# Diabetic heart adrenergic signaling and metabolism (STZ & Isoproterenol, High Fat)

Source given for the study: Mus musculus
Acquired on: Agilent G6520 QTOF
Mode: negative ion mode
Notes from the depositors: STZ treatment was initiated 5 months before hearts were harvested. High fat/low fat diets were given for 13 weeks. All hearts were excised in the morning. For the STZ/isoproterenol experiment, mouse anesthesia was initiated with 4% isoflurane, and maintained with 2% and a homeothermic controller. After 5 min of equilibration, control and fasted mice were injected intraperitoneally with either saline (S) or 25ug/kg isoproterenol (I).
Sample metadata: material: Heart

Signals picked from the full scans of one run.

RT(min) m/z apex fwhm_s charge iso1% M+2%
2.94 286.915 6.4e2 16 - - -
2.94 209.068 6.3e2 40 - - -
2.95 197.808 1.1e3 32 - - -
2.95 198.958 8.7e2 8 - - -
2.95 430.975 8.6e2 30 - - -
2.99 193.054 6.6e2 7 - - -
2.99 332.920 6.1e2 6 - - -
3.00 177.042 1.0e3 51 - - -
3.00 233.041 7.6e2 17 - - -
3.00 199.806 6.8e2 23 - - -
3.00 329.098 5.9e2 6 - - -
3.02 316.878 6.9e2 8 - - -
3.02 481.184 6.2e2 5 - - -
3.05 380.973 1.1e3 16 - - -
3.05 208.069 1.0e3 7 - - -
3.05 321.211 9.1e2 9 - - -
3.05 599.235 7.6e2 8 1 51 -
3.05 176.983 7.5e2 80 - - -
3.05 168.991 6.8e2 21 - - -
3.05 193.057 6.6e2 10 - - -
3.07 469.286 1.2e3 6 - - -
3.07 272.884 1.0e3 76 - - -
3.07 132.868 5.6e2 14 - - -
3.09 483.300 1.1e3 9 - - -
3.09 603.961 6.3e2 47 - - -
3.10 455.268 1.2e3 7 - - -
3.10 499.295 7.8e2 11 - - -
3.10 513.314 7.6e2 7 - - -
3.12 312.909 1.2e3 29 - - -
3.12 134.972 6.7e2 24 - - -
3.14 513.306 5.9e2 10 - - -
3.15 397.228 1.2e3 12 - - -
3.15 210.931 7.7e2 57 - - -
3.15 260.919 7.4e2 14 - - -
3.17 230.990 6.2e2 7 - - -
3.19 485.276 7.0e2 8 - - -
3.20 314.904 7.8e2 36 - - -
3.20 230.917 6.1e2 39 - - -
3.20 164.835 5.8e2 5 - - -
3.24 249.035 7.7e2 18 - - -
3.25 345.090 6.4e2 25 - - -
3.27 263.008 6.3e2 18 - - -
3.27 259.924 5.7e2 15 - - -
3.29 280.983 9.6e2 16 - - -
3.29 256.234 7.2e2 8 - - -
3.29 332.271 6.9e2 39 - - -
3.29 233.924 6.7e2 18 - - -
3.29 710.946 5.7e2 31 - - -
3.29 749.603 5.6e2 8 1 74 -
3.30 136.935 1.2e3 45 - - -
3.30 336.898 6.4e2 13 - - -
3.32 274.054 5.7e2 18 - - -
3.34 845.609 6.8e2 23 - - -
3.35 325.031 1.2e3 19 - - -
3.35 193.060 5.6e2 11 - - -
3.38 330.921 8.3e2 15 - - -
3.40 152.937 5.7e2 8 - - -
3.42 685.607 7.2e2 78 - - -
3.43 260.922 5.9e2 14 - - -
3.43 801.617 5.9e2 52 - - -
3.45 230.986 1.2e3 21 - - -
3.45 257.924 1.0e3 24 - - -
3.45 196.905 7.2e2 45 - - -
3.45 327.031 6.8e2 5 - - -
3.47 286.914 8.1e2 26 - - -
3.48 286.911 8.0e2 15 - - -
3.48 636.215 7.5e2 12 - - -
3.48 465.305 6.4e2 11 - - -
3.48 171.139 5.8e2 22 - - -
3.50 249.039 9.7e2 33 - - -
3.50 330.922 9.0e2 7 - - -
3.50 111.000 6.6e2 11 - - -
3.50 599.230 6.0e2 23 - - -
3.50 714.622 5.7e2 14 - - -
3.53 826.632 7.9e2 147 - - -
3.53 259.923 5.9e2 21 - - -
3.55 325.027 1.2e3 7 - - -
3.55 843.594 1.1e3 335 - - -
3.55 248.973 1.0e3 13 - - -
3.55 275.109 8.6e2 40 - - -
3.55 868.604 7.5e2 43 - - -
3.55 177.044 6.9e2 6 - - -
3.58 599.235 7.6e2 63 - - -
3.60 136.937 1.1e3 6 - - -
3.62 198.956 9.9e2 31 - - -
3.62 180.988 9.6e2 9 - - -
3.62 691.976 9.1e2 63 - - -
3.62 723.492 8.3e2 19 1 57 -
3.62 274.051 7.9e2 17 - - -
3.62 280.984 7.1e2 18 - - -
3.63 193.056 9.2e2 19 - - -
3.63 407.155 5.8e2 33 - - -
3.68 465.144 7.5e2 10 - - -
3.70 430.974 7.1e2 35 - - -
3.72 749.596 8.0e2 64 - - -
3.72 180.992 6.5e2 25 - - -
3.72 284.271 6.0e2 12 - - -
3.73 135.897 1.1e3 16 - - -
3.73 613.901 6.2e2 28 - - -
3.73 985.000 5.7e2 39 - - -
